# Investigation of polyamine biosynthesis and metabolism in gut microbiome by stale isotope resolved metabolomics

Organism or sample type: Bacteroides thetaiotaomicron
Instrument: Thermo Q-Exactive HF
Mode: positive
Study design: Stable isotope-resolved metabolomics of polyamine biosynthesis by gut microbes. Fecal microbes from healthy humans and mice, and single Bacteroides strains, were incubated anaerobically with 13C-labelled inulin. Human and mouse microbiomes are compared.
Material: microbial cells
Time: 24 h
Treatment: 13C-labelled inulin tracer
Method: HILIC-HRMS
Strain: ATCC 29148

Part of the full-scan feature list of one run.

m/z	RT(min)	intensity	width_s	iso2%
128.0707	17.82	3.5e5	2	-
111.0919	17.82	3.2e5	3	-
89.0796	17.83	2.6e5	1	-
59.0611	17.83	3.0e6	1	-
133.0972	17.84	1.0e6	2	-
59.0611	17.85	2.5e6	1	-
59.0611	17.86	2.8e6	1	-
113.1076	17.86	2.8e5	3	-
74.0970	17.86	6.9e5	8	-
116.0708	17.86	5.1e5	20	-
84.0813	17.87	4.1e5	4	-
101.0798	17.87	4.0e5	1	-
130.0975	17.87	2.7e5	2	-
59.0611	17.87	2.6e6	1	-
101.0794	17.88	4.5e5	2	-
59.0611	17.90	2.6e6	1	-
74.0970	17.91	6.8e5	2	-
84.0813	17.91	3.7e5	2	-
226.1296	17.91	2.5e5	33	-
113.1076	17.92	3.1e5	9	-
103.1314	17.92	2.6e5	5	-
101.0794	17.93	4.0e5	3	-
111.0919	17.93	3.2e5	8	-
59.0611	17.94	2.4e6	1	-
74.0970	17.95	6.8e5	4	-
114.0916	17.95	5.6e5	11	-
130.0975	17.95	2.8e5	4	-
111.0919	17.98	3.2e5	2	-
59.0611	17.99	2.6e6	2	-
128.0706	17.99	2.9e5	1	-
133.0972	18.00	9.8e5	9	-
74.0970	18.00	6.3e5	1	-
128.0706	18.00	2.8e5	1	-
84.0813	18.03	3.4e5	2	-
103.1314	18.03	2.7e5	7	-
147.1127	18.06	1.1e6	32	-
114.0916	18.06	5.7e5	2	-
101.0794	18.06	4.4e5	11	-
294.1670	18.06	1.2e6	32	-
84.0813	18.06	3.4e5	5	-
128.0706	18.06	3.2e5	2	-
113.1076	18.06	3.0e5	18	-
131.0815	18.06	2.7e5	9	-
59.0611	18.07	2.5e6	2	-
147.5872	18.07	1.2e6	35	-
59.0611	18.09	2.6e6	3	-
114.0916	18.10	5.4e5	3	-
59.0611	18.11	2.5e6	2	-
101.0797	18.12	4.0e5	1	-
130.0975	18.12	2.8e5	7	-
84.0813	18.12	3.2e5	3	-
128.0707	18.12	2.9e5	19	-
131.0815	18.12	2.6e5	4	-
59.0611	18.13	2.2e6	2	-
133.0972	18.15	9.5e5	6	-
116.0708	18.15	4.8e5	13	-
59.0611	18.16	2.4e6	2	-
132.1132	18.16	4.3e5	28	-
130.0975	18.16	3.0e5	3	-
59.0612	18.20	2.4e6	2	-
130.0975	18.21	2.8e5	2	-
84.0813	18.21	3.4e5	1	-
114.0916	18.22	5.4e5	9	-
59.0611	18.22	2.5e6	1	-
74.0970	18.22	6.8e5	24	-
59.0611	18.24	2.5e6	3	-
84.0813	18.25	3.1e5	1	-
133.0972	18.25	9.2e5	3	-
133.0971	18.27	8.5e5	1	-
59.0611	18.29	2.4e6	3	-
133.0971	18.29	9.7e5	9	-
114.0915	18.29	5.4e5	13	-
130.0975	18.31	3.0e5	7	-
59.0611	18.32	2.2e6	1	-
59.0611	18.34	2.4e6	1	-
84.0813	18.35	2.7e5	2	-
59.0611	18.36	2.5e6	2	-
130.0975	18.36	2.9e5	2	-
84.0813	18.39	2.9e5	1	-
59.0611	18.39	2.4e6	2	-
145.1083	18.39	5.4e5	5	-
116.0708	18.39	4.6e5	3	-
130.0975	18.40	3.4e5	4	-
116.0710	18.43	4.1e5	2	-
130.0975	18.45	2.9e5	1	-
84.0813	18.46	2.7e5	5	-
101.0797	18.46	4.1e5	1	-
130.0975	18.48	3.4e5	3	-
113.1075	18.48	3.3e5	12	-
59.0611	18.50	2.4e6	5	-
59.0611	18.51	2.2e6	2	-
74.0970	18.52	6.6e5	7	-
130.0975	18.52	3.5e5	1	-
84.0813	18.52	2.7e5	2	-
59.0611	18.53	2.3e6	3	-
84.0813	18.56	2.6e5	1	-
59.0611	18.56	2.3e6	2	-
145.1083	18.56	1.2e6	8	-
113.1075	18.56	3.1e5	3	-
147.1127	18.58	8.4e5	6	-
104.0709	18.58	1.8e6	204	-
133.0971	18.58	8.8e5	14	-
114.0915	18.58	5.1e5	4	-
131.0815	18.58	2.6e5	49	-
74.0970	18.59	6.7e5	2	-
116.0708	18.59	4.3e5	5	-
130.0975	18.59	3.7e5	7	-
84.0813	18.59	2.6e5	4	-
59.0611	18.60	2.2e6	1	-
59.0611	18.61	2.2e6	1	-
113.1075	18.61	3.2e5	5	-
59.0611	18.62	2.3e6	1	-
145.1083	18.62	1.6e6	3	-
74.0970	18.64	7.0e5	3	-
114.0915	18.64	5.2e5	2	-
101.0794	18.66	4.4e5	8	-
130.0975	18.66	3.8e5	2	-
145.1083	18.66	1.6e6	2	-
59.0610	18.67	2.1e6	1	-
145.1083	18.68	1.5e6	1	-
114.0915	18.68	5.1e5	1	-
116.0708	18.68	4.1e5	2	-
59.0611	18.69	2.1e6	1	-
130.0975	18.69	3.9e5	1	-
59.0611	18.71	2.3e6	1	-
74.0970	18.71	7.1e5	5	-
59.0611	18.71	2.3e6	2	-
74.0971	18.73	6.0e5	1	-
101.0797	18.73	4.0e5	1	-
59.0611	18.74	2.3e6	2	-
145.1083	18.74	1.7e6	7	-
130.0975	18.76	4.1e5	3	-
116.0710	18.76	3.8e5	1	-
74.0970	18.78	6.7e5	3	-
114.0915	18.78	5.2e5	6	-
59.0611	18.78	2.1e6	2	-
130.0975	18.79	4.5e5	3	-
103.1314	18.80	2.7e5	9	-
74.0970	18.80	6.6e5	1	-
145.1083	18.81	1.4e6	4	-
59.0611	18.81	2.2e6	2	-
133.0974	18.82	7.1e5	2	-
59.0611	18.87	2.1e6	2	-
133.0971	18.87	8.1e5	5	-
130.0975	18.87	5.3e5	3	-
116.0708	18.87	4.0e5	5	-
59.0611	18.88	2.3e6	3	-
74.0970	18.88	7.2e5	2	-
59.0611	18.88	1.9e6	1	-
133.0973	18.90	7.9e5	2	-
114.0915	18.90	5.1e5	4	-
89.0795	18.90	2.9e5	33	-
145.1083	18.90	1.1e6	4	-
74.0970	18.90	6.2e5	1	-
59.0611	18.94	2.3e6	4	-
59.0611	18.97	2.3e6	2	-
74.0970	18.98	7.0e5	6	-
103.1314	18.98	2.6e5	7	-
59.0611	19.01	2.0e6	2	-
114.0916	19.01	5.0e5	14	-
59.0611	19.02	2.1e6	2	-
133.0972	19.03	7.3e5	1	-
59.0611	19.05	2.1e6	2	-
74.0970	19.05	7.1e5	3	-
74.0970	19.09	6.5e5	2	-
101.0794	19.09	4.2e5	4	-
59.0611	19.11	1.9e6	1	-
133.0972	19.12	6.9e5	4	-
103.1314	19.12	2.6e5	9	-
59.0611	19.13	2.1e6	4	-
101.0794	19.14	4.2e5	4	-
74.0970	19.14	7.2e5	4	-
133.0972	19.19	7.2e5	5	-
59.0611	19.20	2.1e6	1	-
74.0970	19.21	6.8e5	3	-
103.1318	19.21	2.5e5	2	-
101.0794	19.21	4.3e5	8	-
59.0611	19.22	2.0e6	1	-
116.0711	19.24	3.6e5	3	-
133.0972	19.25	7.0e5	4	-
114.0916	19.25	4.9e5	2	-
59.0611	19.26	2.0e6	3	-
74.0970	19.26	6.8e5	2	-
114.0915	19.27	4.8e5	1	-
133.0975	19.28	5.6e5	2	-
59.0611	19.28	1.9e6	3	-
59.0611	19.29	1.9e6	1	-
112.0872	19.29	2.6e5	2	-
74.0970	19.31	6.8e5	3	-
59.0611	19.32	1.7e6	2	-
74.0970	19.33	6.7e5	1	-
59.0611	19.35	2.0e6	4	-
74.0970	19.35	7.0e5	1	-
133.0972	19.36	7.0e5	8	-
113.1076	19.36	3.6e5	50	-
112.0872	19.36	2.9e5	4	-
74.0970	19.37	6.8e5	4	-
103.1314	19.37	2.7e5	4	-
131.0815	19.37	2.5e5	25	-
101.0794	19.39	3.9e5	4	-
